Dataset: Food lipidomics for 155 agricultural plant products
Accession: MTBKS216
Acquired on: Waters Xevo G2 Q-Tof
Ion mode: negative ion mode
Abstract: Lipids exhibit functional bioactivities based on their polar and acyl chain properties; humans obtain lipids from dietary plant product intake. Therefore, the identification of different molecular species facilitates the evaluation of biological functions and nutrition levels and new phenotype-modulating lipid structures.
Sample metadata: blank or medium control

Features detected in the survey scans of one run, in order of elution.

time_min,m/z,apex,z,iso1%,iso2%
13.37,274.747,1.6e2,-,-,-
13.37,212.894,3.7e2,-,-,-
13.37,206.971,3.2e2,-,-,-
13.38,123.903,1.8e2,-,-,-
13.39,182.837,3.3e2,-,-,-
13.39,123.900,4.5e2,-,-,-
13.39,214.965,3.2e2,-,-,-
13.39,230.980,2.8e2,-,-,-
13.39,142.882,2.4e2,-,-,-
13.39,225.801,2.2e2,-,-,-
13.39,178.978,2.8e2,-,-,-
13.40,324.713,1.7e2,-,-,-
13.40,280.821,3.4e2,-,-,-
13.40,206.966,3.2e2,-,-,-
13.40,168.907,2.5e2,-,-,-
13.40,322.711,1.9e2,-,-,-
13.40,139.900,1.6e2,-,-,-
13.41,223.796,2.7e2,-,-,-
13.41,174.954,2.5e2,-,-,-
13.42,320.718,3.1e2,-,-,-
13.42,181.929,2.0e2,-,-,-
13.43,276.741,4.1e2,-,-,-
13.43,123.902,2.7e2,-,-,-
13.43,146.937,2.7e2,-,-,-
13.43,210.900,1.5e2,-,-,-
13.43,106.040,3.9e2,-,-,-
13.43,182.956,1.7e2,-,-,-
13.44,144.887,1.4e2,-,-,-
13.45,278.738,3.9e2,-,-,-
13.45,206.971,3.4e2,-,-,-
13.45,318.715,1.4e2,-,-,-
13.45,251.994,3.8e2,-,-,-
13.45,203.938,2.4e2,-,-,-
13.45,123.056,2.3e2,-,-,-
13.45,252.999,1.8e2,-,-,-
13.45,228.978,4.1e2,-,-,-
13.46,168.906,3.1e2,-,-,-
13.46,223.799,2.0e2,-,-,-
13.46,146.934,5.0e2,-,-,-
13.46,278.822,3.5e2,-,-,-
13.46,160.955,2.6e2,-,-,-
13.47,286.756,1.5e2,-,-,-
13.47,274.741,3.2e2,-,-,-
13.47,125.903,1.2e2,-,-,-
13.47,187.861,4.2e2,-,-,-
13.47,162.839,3.3e2,-,-,-
13.48,146.938,3.3e2,-,-,-
13.48,164.839,1.4e2,-,-,-
13.49,276.737,4.0e2,-,-,-
13.49,174.955,3.6e2,-,-,-
13.49,183.926,1.2e2,-,-,-
13.49,280.735,2.0e2,-,-,-
13.50,178.981,3.7e2,-,-,-
13.50,144.880,3.1e2,-,-,-
13.50,322.718,2.4e2,-,-,-
13.50,280.812,2.8e2,-,-,-
13.50,144.885,1.6e2,-,-,-
13.50,187.864,3.1e2,-,-,-
13.50,160.842,2.1e2,-,-,-
13.50,282.821,1.3e2,-,-,-
13.51,146.963,2.9e2,-,-,-
13.51,146.943,1.8e2,-,-,-
13.51,123.898,1.7e2,-,-,-
13.51,210.896,1.3e2,-,-,-
13.52,251.993,2.7e2,-,-,-
13.52,214.881,1.6e2,-,-,-
13.52,211.957,1.1e2,-,-,-
13.52,206.971,3.6e2,-,-,-
13.52,166.907,4.3e2,-,-,-
13.53,230.769,5.0e2,-,-,-
13.53,102.946,3.4e2,-,-,-
13.53,184.955,1.2e2,-,-,-
13.53,203.936,3.3e2,-,-,-
13.53,125.898,2.3e2,-,-,-
13.54,190.926,1.3e2,-,-,-
13.54,164.839,1.4e2,-,-,-
13.55,322.712,4.4e2,-,-,-
13.55,236.756,3.3e2,-,-,-
13.55,162.839,2.2e2,-,-,-
13.55,144.882,1.9e2,-,-,-
13.55,320.716,4.6e2,-,-,-
13.55,187.859,2.6e2,-,-,-
13.55,214.968,1.4e2,-,-,-
13.56,280.821,1.8e2,-,-,-
13.57,123.055,2.6e2,-,-,-
13.57,166.910,4.4e2,-,-,-
13.57,203.939,2.6e2,-,-,-
13.57,137.008,2.1e2,-,-,-
13.57,182.959,1.2e2,-,-,-
13.57,137.005,1.8e2,-,-,-
13.58,276.740,5.0e2,-,-,-
13.59,178.975,3.0e2,-,-,-
13.59,141.870,2.1e2,-,-,-
13.60,146.938,2.6e2,-,-,-
13.60,278.739,3.1e2,-,-,-
13.60,223.801,2.2e2,-,-,-
13.61,123.903,3.0e2,-,-,-
13.61,160.841,2.4e2,-,-,-
13.61,134.987,1.1e2,-,-,-
13.62,174.955,3.0e2,-,-,-
